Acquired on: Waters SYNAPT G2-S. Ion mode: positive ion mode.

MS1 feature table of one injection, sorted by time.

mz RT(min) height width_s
414.850 4.10 3.2e2 12
141.984 4.10 3.2e2 24
265.015 4.12 1.2e3 40
282.930 4.12 1.0e3 46
278.046 4.12 8.0e2 18
384.999 4.12 4.4e2 23
239.959 4.12 3.7e2 9
445.266 4.12 3.5e2 11
272.133 4.12 3.4e2 20
151.025 4.12 3.3e2 13
382.949 4.12 2.1e2 4
224.956 4.14 5.6e2 23
191.014 4.14 4.5e2 22
268.913 4.14 2.8e2 22
353.955 4.14 2.6e2 8
242.099 4.14 2.4e2 14
243.082 4.15 5.3e2 39
276.233 4.15 3.7e2 45
218.867 4.15 3.1e2 15
227.038 4.15 2.8e2 9
195.913 4.15 2.7e2 22
306.207 4.15 2.4e2 22
242.907 4.17 7.2e2 59
330.882 4.17 6.0e2 17
100.933 4.17 5.3e2 17
248.201 4.17 4.4e2 35
150.972 4.17 4.2e2 24
181.985 4.17 4.1e2 16
234.187 4.17 3.9e2 27
258.853 4.19 7.4e2 25
251.913 4.19 4.2e2 28
300.898 4.19 3.8e2 20
269.061 4.19 3.7e2 14
279.209 4.19 3.3e2 31
246.903 4.19 3.2e2 27
426.904 4.19 2.8e2 10
214.015 4.19 1.5e2 11
131.004 4.20 5.4e2 52
100.957 4.20 3.4e2 17
303.879 4.20 3.1e2 15
220.171 4.20 3.0e2 13
257.857 4.20 2.8e2 9
105.071 4.20 2.2e2 10
249.940 4.22 4.6e2 40
209.982 4.22 4.0e2 39
302.889 4.22 4.0e2 8
236.981 4.22 3.4e2 10
253.996 4.22 2.4e2 6
171.150 4.22 2.3e2 6
270.058 4.22 2.1e2 9
292.229 4.22 1.9e2 6
254.929 4.24 7.3e2 32
366.988 4.24 5.7e2 7
268.980 4.24 5.5e2 8
336.889 4.24 4.6e2 32
828.518 4.26 7.9e2 5
406.249 4.26 7.7e2 5
131.971 4.26 7.3e2 35
290.212 4.26 3.9e2 13
193.179 4.26 3.3e2 22
370.903 4.27 6.0e2 29
282.933 4.27 5.8e2 10
258.935 4.27 3.0e2 15
143.919 4.27 2.4e2 18
346.904 4.27 2.4e2 11
215.014 4.27 1.9e2 7
201.865 4.27 1.8e2 6
207.039 4.27 1.7e2 8
256.926 4.29 3.9e2 6
233.080 4.29 3.7e2 6
228.196 4.29 3.6e2 17
445.262 4.29 2.6e2 12
286.135 4.29 1.9e2 15
145.036 4.31 4.6e2 22
288.970 4.31 4.0e2 12
268.116 4.31 3.9e2 20
342.833 4.31 3.6e2 18
266.849 4.31 3.3e2 13
194.155 4.31 3.2e2 27
132.004 4.31 2.9e2 10
261.929 4.31 1.8e2 6
217.957 4.32 3.0e2 20
395.878 4.32 2.8e2 22
154.988 4.32 2.6e2 9
204.923 4.34 5.0e2 15
163.001 4.34 4.1e2 46
217.106 4.34 4.1e2 13
219.948 4.34 3.0e2 18
394.885 4.34 1.9e2 14
401.044 4.34 1.9e2 13
139.964 4.36 5.2e2 9
218.939 4.36 5.0e2 32
257.855 4.36 3.2e2 7
302.884 4.36 2.6e2 8
344.975 4.36 2.6e2 18
337.141 4.36 2.4e2 17
312.891 4.38 4.5e2 20
194.889 4.38 4.0e2 19
158.155 4.38 3.4e2 24
286.891 4.38 3.0e2 18
